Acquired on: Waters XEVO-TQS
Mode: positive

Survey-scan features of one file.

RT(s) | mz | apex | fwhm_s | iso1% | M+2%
205 | 758.257 | 2.3e6 | 24 | - | -
205 | 344.287 | 1.9e6 | 14 | - | -
205 | 117.607 | 1.9e6 | 16 | - | -
207 | 194.005 | 3.5e6 | 57 | - | -
207 | 327.000 | 3.0e6 | 12 | - | -
207 | 131.248 | 2.9e6 | 14 | - | -
207 | 193.812 | 2.5e6 | 20 | - | -
207 | 150.203 | 2.3e6 | 24 | - | -
207 | 193.876 | 2.3e6 | 37 | - | -
207 | 194.709 | 2.1e6 | 10 | - | -
209 | 199.063 | 2.6e6 | 69 | - | -
209 | 193.684 | 2.3e6 | 14 | - | -
209 | 370.923 | 2.1e6 | 27 | - | -
213 | 194.325 | 3.2e6 | 63 | - | -
213 | 88.213 | 2.9e6 | 27 | - | -
213 | 220.963 | 2.4e6 | 18 | - | -
213 | 239.085 | 2.3e6 | 51 | - | -
213 | 224.101 | 2.2e6 | 57 | - | -
213 | 221.219 | 2.0e6 | 20 | - | -
215 | 171.144 | 3.7e6 | 122 | - | -
215 | 170.951 | 3.1e6 | 41 | - | -
215 | 223.268 | 3.0e6 | 14 | - | -
217 | 73.995 | 5.6e6 | 96 | - | -
217 | 117.928 | 3.0e6 | 35 | - | -
217 | 122.282 | 3.0e6 | 10 | - | -
217 | 222.244 | 2.8e6 | 41 | - | -
217 | 118.312 | 2.6e6 | 22 | - | -
217 | 283.075 | 2.3e6 | 14 | - | -
219 | 295.433 | 5.8e6 | 31 | - | -
219 | 353.123 | 4.2e6 | 12 | - | -
219 | 223.140 | 3.4e6 | 53 | - | -
219 | 194.389 | 2.9e6 | 29 | - | -
219 | 224.293 | 2.9e6 | 18 | - | -
219 | 117.736 | 2.9e6 | 55 | - | -
219 | 295.497 | 2.7e6 | 35 | - | -
219 | 326.743 | 2.4e6 | 31 | - | -
219 | 327.256 | 2.3e6 | 22 | - | -
219 | 758.449 | 2.3e6 | 31 | - | -
219 | 148.794 | 2.3e6 | 29 | - | -
219 | 235.115 | 2.2e6 | 55 | - | -
219 | 327.192 | 2.1e6 | 39 | - | -
219 | 326.871 | 2.1e6 | 31 | - | -
221 | 353.187 | 5.1e6 | 14 | - | -
221 | 353.379 | 4.0e6 | 12 | - | -
221 | 352.931 | 3.7e6 | 10 | - | -
221 | 353.251 | 3.4e6 | 14 | - | -
221 | 171.464 | 3.0e6 | 10 | - | -
221 | 352.803 | 2.9e6 | 10 | - | -
221 | 353.315 | 2.8e6 | 16 | - | -
221 | 87.892 | 2.5e6 | 49 | - | -
221 | 194.581 | 1.9e6 | 16 | - | -
223 | 293.064 | 7.6e6 | 69 | - | -
223 | 221.988 | 4.0e6 | 16 | - | -
223 | 327.064 | 3.2e6 | 47 | - | -
223 | 100.380 | 3.0e6 | 82 | - | -
223 | 222.436 | 2.8e6 | 69 | - | -
223 | 280.898 | 2.6e6 | 18 | - | -
223 | 148.602 | 2.5e6 | 12 | - | -
223 | 179.020 | 2.0e6 | 14 | - | -
223 | 758.897 | 2.0e6 | 14 | - | -
225 | 431.236 | 2.4e7 | 6 | - | -
225 | 431.172 | 2.4e7 | 6 | - | -
225 | 431.044 | 2.3e7 | 6 | - | -
225 | 431.428 | 2.2e7 | 8 | - | -
225 | 431.300 | 2.2e7 | 8 | - | -
225 | 431.108 | 2.2e7 | 6 | - | -
225 | 430.980 | 2.0e7 | 6 | - | -
225 | 431.364 | 1.9e7 | 6 | - | -
225 | 431.556 | 1.8e7 | 12 | - | -
225 | 430.852 | 1.7e7 | 8 | - | -
225 | 431.748 | 1.3e7 | 6 | - | -
225 | 431.684 | 1.1e7 | 12 | - | -
225 | 431.812 | 1.1e7 | 12 | - | -
225 | 432.324 | 1.0e7 | 10 | - | -
225 | 432.196 | 9.7e6 | 8 | - | -
225 | 432.260 | 8.3e6 | 14 | - | -
225 | 432.068 | 8.0e6 | 6 | - | -
225 | 431.940 | 7.6e6 | 6 | - | -
225 | 74.187 | 4.6e6 | 55 | - | -
225 | 447.370 | 3.8e6 | 12 | - | -
225 | 447.114 | 3.6e6 | 8 | - | -
225 | 447.242 | 3.4e6 | 12 | - | -
225 | 219.234 | 3.4e6 | 29 | - | -
225 | 88.085 | 2.8e6 | 82 | - | -
225 | 160.834 | 2.7e6 | 55 | - | -
225 | 122.218 | 2.7e6 | 29 | - | -
225 | 221.283 | 2.6e6 | 12 | - | -
225 | 295.561 | 2.5e6 | 16 | - | -
225 | 74.379 | 2.4e6 | 27 | - | -
225 | 88.277 | 2.0e6 | 27 | - | -
225 | 221.604 | 1.9e6 | 16 | - | -
227 | 283.011 | 3.0e6 | 35 | - | -
227 | 195.221 | 2.7e6 | 39 | - | -
227 | 199.255 | 2.6e6 | 14 | - | -
227 | 281.154 | 2.4e6 | 59 | - | -
227 | 117.992 | 2.4e6 | 22 | - | -
227 | 171.528 | 2.2e6 | 18 | - | -
227 | 309.007 | 1.7e6 | 16 | - | -
227 | 283.331 | 1.6e6 | 20 | - | -
229 | 87.700 | 2.2e6 | 10 | - | -
231 | 222.052 | 5.5e6 | 49 | - | -
231 | 292.551 | 2.9e6 | 61 | - | -
231 | 177.035 | 2.8e6 | 61 | - | -
231 | 113.957 | 2.6e6 | 41 | - | -
233 | 148.218 | 2.7e6 | 16 | - | -
233 | 221.668 | 2.7e6 | 31 | - | -
233 | 344.479 | 2.0e6 | 14 | - | -
236 | 195.029 | 3.0e6 | 47 | - | -
236 | 223.909 | 3.0e6 | 43 | - | -
236 | 217.249 | 2.7e6 | 37 | - | -
236 | 216.801 | 2.6e6 | 8 | - | -
236 | 227.495 | 2.4e6 | 39 | - | -
236 | 221.091 | 2.2e6 | 12 | - | -
236 | 237.228 | 2.1e6 | 18 | - | -
236 | 220.899 | 1.8e6 | 33 | - | -
238 | 227.303 | 4.1e6 | 45 | - | -
238 | 194.261 | 3.1e6 | 69 | - | -
238 | 216.929 | 2.4e6 | 18 | - | -
238 | 114.277 | 2.3e6 | 24 | - | -
238 | 281.346 | 2.2e6 | 22 | - | -
238 | 224.229 | 2.0e6 | 14 | - | -
240 | 239.277 | 2.8e6 | 12 | - | -
240 | 199.191 | 2.6e6 | 18 | - | -
240 | 149.115 | 2.5e6 | 29 | - | -
240 | 324.887 | 2.0e6 | 12 | - | -
242 | 221.796 | 3.2e6 | 100 | - | -
242 | 282.819 | 2.9e6 | 12 | - | -
242 | 122.603 | 2.8e6 | 45 | - | -
242 | 236.523 | 2.2e6 | 18 | - | -
242 | 171.464 | 2.2e6 | 22 | - | -
242 | 121.642 | 2.0e6 | 18 | - | -
244 | 467.346 | 6.4e6 | 8 | - | -
244 | 74.123 | 5.1e6 | 55 | - | -
244 | 353.059 | 3.1e6 | 12 | - | -
244 | 194.709 | 2.8e6 | 24 | - | -
244 | 234.731 | 2.5e6 | 14 | - | -
244 | 194.581 | 2.3e6 | 24 | - | -
244 | 219.170 | 2.2e6 | 47 | - | -
244 | 150.139 | 1.9e6 | 31 | - | -
244 | 371.243 | 1.7e6 | 14 | - | -
246 | 467.154 | 5.7e6 | 8 | - | -
246 | 467.538 | 4.8e6 | 8 | - | -
246 | 195.157 | 3.6e6 | 49 | - | -
246 | 170.823 | 3.3e6 | 39 | - | -
246 | 235.051 | 2.8e6 | 31 | - | -
246 | 122.282 | 2.5e6 | 22 | - | -
246 | 234.987 | 2.5e6 | 41 | - | -
246 | 283.075 | 2.4e6 | 20 | - | -
246 | 219.234 | 2.3e6 | 14 | - | -
246 | 177.355 | 2.3e6 | 39 | - | -
248 | 237.036 | 2.8e6 | 31 | - | -
248 | 177.163 | 2.7e6 | 20 | - | -
248 | 327.192 | 2.5e6 | 14 | - | -
248 | 161.282 | 2.4e6 | 37 | - | -
248 | 118.248 | 2.3e6 | 18 | - | -
248 | 223.204 | 2.1e6 | 12 | - | -
248 | 195.413 | 1.9e6 | 14 | - | -
250 | 280.770 | 2.7e6 | 57 | - | -
250 | 160.706 | 2.6e6 | 39 | - | -
250 | 122.539 | 2.4e6 | 27 | - | -
250 | 150.395 | 2.3e6 | 27 | - | -
250 | 309.263 | 1.9e6 | 12 | - | -
252 | 179.020 | 5.6e6 | 24 | - | -
252 | 178.764 | 5.2e6 | 12 | - | -
252 | 178.828 | 5.2e6 | 16 | - | -
252 | 179.212 | 5.1e6 | 27 | - | -
252 | 109.282 | 4.8e6 | 6 | - | -
252 | 179.276 | 4.7e6 | 14 | - | -
252 | 109.090 | 4.5e6 | 8 | - | -
252 | 108.834 | 4.5e6 | 8 | - | -
252 | 178.956 | 4.5e6 | 10 | - | -
252 | 178.572 | 4.4e6 | 41 | - | -
252 | 179.084 | 4.2e6 | 18 | - | -
252 | 108.962 | 4.0e6 | 10 | - | -
252 | 292.615 | 3.8e6 | 82 | - | -
252 | 178.892 | 3.8e6 | 18 | - | -
252 | 179.148 | 3.5e6 | 31 | - | -
252 | 210.974 | 3.4e6 | 10 | - | -
252 | 178.700 | 3.4e6 | 29 | - | -
252 | 179.404 | 2.9e6 | 18 | - | -
252 | 211.038 | 2.9e6 | 8 | - | -
252 | 121.770 | 2.5e6 | 20 | - | -
252 | 179.340 | 2.3e6 | 10 | - | -
254 | 221.924 | 4.6e6 | 35 | - | -
254 | 148.730 | 3.1e6 | 31 | - | -
254 | 177.099 | 3.1e6 | 49 | - | -
254 | 118.120 | 3.1e6 | 59 | - | -
254 | 148.859 | 2.8e6 | 41 | - | -
254 | 150.203 | 2.8e6 | 31 | - | -
254 | 217.185 | 2.7e6 | 29 | - | -
254 | 181.966 | 2.7e6 | 33 | - | -
254 | 199.127 | 2.6e6 | 45 | - | -
254 | 267.003 | 2.6e6 | 29 | - | -
254 | 221.732 | 2.5e6 | 57 | - | -
254 | 234.859 | 2.0e6 | 27 | - | -
254 | 114.085 | 2.0e6 | 24 | - | -
254 | 118.376 | 2.0e6 | 27 | - | -
254 | 220.707 | 1.9e6 | 18 | - | -
256 | 170.759 | 3.5e6 | 24 | - | -
256 | 199.255 | 3.4e6 | 12 | - | -
256 | 177.227 | 3.1e6 | 22 | - | -
256 | 226.662 | 2.6e6 | 22 | - | -
256 | 160.962 | 2.1e6 | 18 | - | -
256 | 198.999 | 2.0e6 | 43 | - | -
258 | 178.380 | 5.5e6 | 80 | - | -
258 | 238.893 | 3.9e6 | 24 | - | -
258 | 216.929 | 3.0e6 | 10 | - | -
258 | 195.349 | 2.9e6 | 53 | - | -
258 | 123.371 | 2.7e6 | 39 | - | -
258 | 216.993 | 2.2e6 | 49 | - | -
258 | 223.845 | 2.2e6 | 14 | - | -
258 | 194.773 | 2.0e6 | 33 | - | -
260 | 171.208 | 4.3e6 | 41 | - | -
260 | 88.085 | 3.4e6 | 12 | - | -
260 | 237.100 | 3.4e6 | 10 | - | -
260 | 149.691 | 3.1e6 | 20 | - | -
260 | 73.611 | 3.0e6 | 75 | - | -
260 | 121.706 | 3.0e6 | 16 | - | -
260 | 195.093 | 3.0e6 | 57 | - | -
260 | 237.164 | 2.9e6 | 37 | - | -
260 | 239.021 | 2.7e6 | 35 | - | -
260 | 223.973 | 2.7e6 | 12 | - | -
260 | 222.372 | 2.7e6 | 47 | - | -
260 | 280.834 | 2.5e6 | 35 | - | -
260 | 344.031 | 2.5e6 | 37 | - | -
260 | 239.213 | 2.5e6 | 29 | - | -
260 | 148.154 | 2.5e6 | 12 | - | -
260 | 88.149 | 2.5e6 | 12 | - | -
260 | 194.837 | 2.2e6 | 18 | - | -
260 | 161.026 | 2.1e6 | 31 | - | -
262 | 221.860 | 3.4e6 | 47 | - | -
262 | 222.244 | 3.1e6 | 31 | - | -
262 | 194.261 | 2.9e6 | 18 | - | -
262 | 236.972 | 2.5e6 | 18 | - | -
262 | 239.085 | 2.5e6 | 8 | - | -
262 | 176.971 | 2.3e6 | 27 | - | -
264 | 238.316 | 4.6e6 | 22 | - | -
264 | 73.931 | 4.6e6 | 135 | - | -
264 | 234.731 | 2.6e6 | 10 | - | -
266 | 178.252 | 5.7e6 | 82 | - | -
266 | 193.812 | 3.9e6 | 45 | - | -
266 | 280.898 | 2.8e6 | 41 | - | -
266 | 238.957 | 2.4e6 | 22 | - | -
266 | 520.101 | 2.1e6 | 20 | - | -
268 | 177.996 | 7.3e6 | 51 | - | -
268 | 352.995 | 6.8e6 | 12 | - | -
268 | 177.867 | 6.1e6 | 86 | - | -
268 | 353.507 | 5.3e6 | 12 | - | -
268 | 352.931 | 4.4e6 | 33 | - | -
270 | 178.444 | 4.9e6 | 27 | - | -
270 | 353.059 | 4.8e6 | 10 | - | -
270 | 353.379 | 4.7e6 | 14 | - | -
270 | 99.612 | 4.2e6 | 16 | - | -
270 | 352.739 | 3.6e6 | 12 | - | -
270 | 148.026 | 2.7e6 | 20 | - | -
272 | 177.611 | 4.2e6 | 69 | - | -
276 | 178.060 | 6.6e6 | 37 | - | -
276 | 744.493 | 6.2e6 | 8 | - | -
276 | 764.210 | 5.4e6 | 12 | - | -
278 | 840.712 | 3.3e7 | 8 | - | -
278 | 840.776 | 3.1e7 | 6 | - | -
278 | 840.456 | 2.5e7 | 10 | - | -
278 | 840.200 | 2.4e7 | 8 | - | -
278 | 800.381 | 1.5e7 | 6 | - | -
278 | 800.125 | 1.4e7 | 8 | - | -
278 | 841.224 | 1.4e7 | 6 | - | -
278 | 842.184 | 1.0e7 | 10 | - | -
278 | 799.996 | 9.8e6 | 8 | - | -
278 | 841.736 | 6.0e6 | 14 | - | -
280 | 480.022 | 1.3e8 | 8 | - | -
280 | 480.215 | 1.3e8 | 8 | - | -
280 | 480.343 | 1.3e8 | 8 | - | -
280 | 480.279 | 1.3e8 | 8 | - | -
280 | 480.407 | 1.3e8 | 8 | - | -
280 | 479.958 | 1.3e8 | 8 | - | -
280 | 480.471 | 1.3e8 | 8 | - | -
280 | 479.894 | 1.3e8 | 8 | - | -
280 | 479.830 | 1.2e8 | 8 | - | -
280 | 480.535 | 1.2e8 | 8 | - | -
280 | 479.766 | 1.1e8 | 8 | - | -
280 | 480.599 | 1.0e8 | 8 | - | -
280 | 480.663 | 9.3e7 | 8 | - | -
280 | 480.727 | 8.5e7 | 8 | - | -
280 | 479.702 | 8.4e7 | 8 | - | -
280 | 480.791 | 7.6e7 | 8 | - | -
280 | 498.205 | 7.4e7 | 8 | - | -
280 | 498.333 | 7.1e7 | 8 | - | -
280 | 480.855 | 6.9e7 | 10 | - | -
280 | 498.269 | 6.9e7 | 10 | - | -
280 | 498.141 | 6.8e7 | 10 | - | -
280 | 498.397 | 6.8e7 | 10 | - | -
280 | 497.949 | 6.4e7 | 10 | - | -
280 | 498.077 | 6.3e7 | 10 | - | -
280 | 498.461 | 6.1e7 | 10 | - | -
280 | 497.885 | 6.0e7 | 10 | - | -
280 | 480.919 | 5.6e7 | 6 | - | -
280 | 480.983 | 5.3e7 | 6 | - | -
280 | 533.354 | 5.3e7 | 10 | - | -
280 | 497.821 | 5.2e7 | 10 | - | -
280 | 481.239 | 5.1e7 | 6 | - | -
280 | 481.047 | 4.9e7 | 10 | - | -
280 | 481.111 | 4.6e7 | 6 | - | -
280 | 533.226 | 4.6e7 | 10 | - | -
280 | 533.290 | 4.5e7 | 10 | - | -
280 | 498.653 | 4.5e7 | 8 | - | -
280 | 533.162 | 4.4e7 | 10 | - | -
280 | 497.757 | 4.4e7 | 10 | - | -
280 | 481.175 | 4.4e7 | 8 | - | -
280 | 533.418 | 4.2e7 | 10 | - | -
280 | 533.482 | 4.2e7 | 10 | - | -
280 | 479.638 | 4.1e7 | 6 | - | -
280 | 533.098 | 4.1e7 | 10 | - | -
280 | 533.034 | 4.1e7 | 10 | - | -
280 | 481.495 | 3.9e7 | 10 | - | -
280 | 532.970 | 3.9e7 | 10 | - | -
280 | 481.431 | 3.8e7 | 12 | - | -
280 | 462.160 | 3.6e7 | 8 | - | -
280 | 533.610 | 3.6e7 | 10 | - | -
280 | 532.842 | 3.6e7 | 10 | - | -
280 | 532.905 | 3.5e7 | 10 | - | -
280 | 533.546 | 3.4e7 | 10 | - | -
280 | 462.352 | 3.3e7 | 10 | - | -
280 | 462.288 | 3.3e7 | 8 | - | -
280 | 462.224 | 3.2e7 | 10 | - | -
280 | 462.096 | 3.2e7 | 10 | - | -
280 | 462.416 | 3.1e7 | 10 | - | -
280 | 462.032 | 3.0e7 | 8 | - | -
280 | 497.693 | 3.0e7 | 12 | - | -
280 | 461.968 | 2.9e7 | 8 | - | -
280 | 461.840 | 2.8e7 | 10 | - | -
280 | 533.674 | 2.8e7 | 10 | - | -
280 | 462.480 | 2.8e7 | 8 | - | -
280 | 533.738 | 2.7e7 | 10 | - | -
280 | 532.778 | 2.6e7 | 10 | - | -
280 | 461.904 | 2.6e7 | 12 | - | -
280 | 533.866 | 2.5e7 | 12 | - | -
280 | 533.802 | 2.5e7 | 10 | - | -
280 | 461.776 | 2.3e7 | 12 | - | -
280 | 461.712 | 2.2e7 | 10 | - | -
280 | 840.264 | 2.2e7 | 8 | - | -
280 | 839.944 | 2.1e7 | 6 | - | -
280 | 462.672 | 2.0e7 | 8 | - | -
280 | 532.713 | 2.0e7 | 10 | - | -
280 | 462.800 | 1.5e7 | 10 | - | -
280 | 538.155 | 1.3e7 | 6 | - | -
280 | 839.880 | 1.3e7 | 8 | - | -
280 | 841.160 | 1.1e7 | 8 | - | -
280 | 238.060 | 8.2e6 | 41 | - | -
280 | 744.749 | 7.0e6 | 12 | - | -
280 | 800.573 | 6.6e6 | 16 | - | -
284 | 178.316 | 6.3e6 | 51 | - | -
284 | 177.803 | 5.2e6 | 228 | - | -
284 | 235.307 | 4.8e6 | 16 | - | -
287 | 292.872 | 6.9e6 | 31 | - | -
289 | 237.548 | 6.7e6 | 33 | - | -
289 | 177.931 | 6.6e6 | 122 | - | -
289 | 293.320 | 6.4e6 | 24 | - | -
289 | 292.936 | 6.1e6 | 43 | - | -
289 | 295.113 | 5.5e6 | 216 | - | -
289 | 295.305 | 5.3e6 | 31 | - | -
289 | 293.384 | 5.1e6 | 104 | - | -
289 | 74.187 | 4.5e6 | 12 | - | -
291 | 496.156 | 4.2e7 | 6 | - | -
291 | 496.284 | 4.2e7 | 6 | - | -
291 | 496.220 | 4.0e7 | 6 | - | -
291 | 496.348 | 3.6e7 | 10 | - | -
291 | 496.028 | 3.3e7 | 8 | - | -
291 | 495.900 | 3.2e7 | 12 | - | -
291 | 496.092 | 3.1e7 | 6 | - | -
291 | 496.412 | 3.1e7 | 6 | - | -
291 | 495.964 | 3.1e7 | 6 | - | -
291 | 496.541 | 3.0e7 | 6 | - | -
291 | 495.836 | 2.9e7 | 6 | - | -
291 | 495.772 | 2.8e7 | 6 | - | -
291 | 496.477 | 2.6e7 | 6 | - | -
291 | 496.605 | 2.4e7 | 6 | - | -
291 | 496.669 | 2.0e7 | 6 | - | -
291 | 496.733 | 1.9e7 | 6 | - | -
291 | 495.708 | 1.9e7 | 6 | - | -
291 | 293.128 | 8.6e6 | 27 | - | -
291 | 650.832 | 7.0e6 | 20 | - | -
291 | 237.420 | 5.0e6 | 18 | - | -
291 | 294.921 | 5.0e6 | 37 | - | -
291 | 570.102 | 4.6e6 | 14 | - | -
293 | 237.804 | 8.1e6 | 18 | - | -
293 | 234.410 | 7.4e6 | 18 | - | -
293 | 705.249 | 6.1e6 | 12 | - | -
293 | 74.059 | 5.3e6 | 12 | - | -
293 | 144.312 | 4.6e6 | 18 | - | -
295 | 237.932 | 1.1e7 | 77 | - | -
295 | 237.868 | 9.4e6 | 71 | - | -
295 | 238.188 | 9.3e6 | 18 | - | -
295 | 237.996 | 8.1e6 | 24 | - | -
295 | 238.124 | 7.1e6 | 45 | - | -
295 | 238.252 | 6.2e6 | 20 | - | -
295 | 324.951 | 5.1e6 | 8 | - | -
295 | 325.079 | 5.1e6 | 14 | - | -
295 | 615.941 | 4.5e6 | 14 | - | -
295 | 145.593 | 4.3e6 | 12 | - | -
297 | 295.177 | 5.4e6 | 14 | - | -
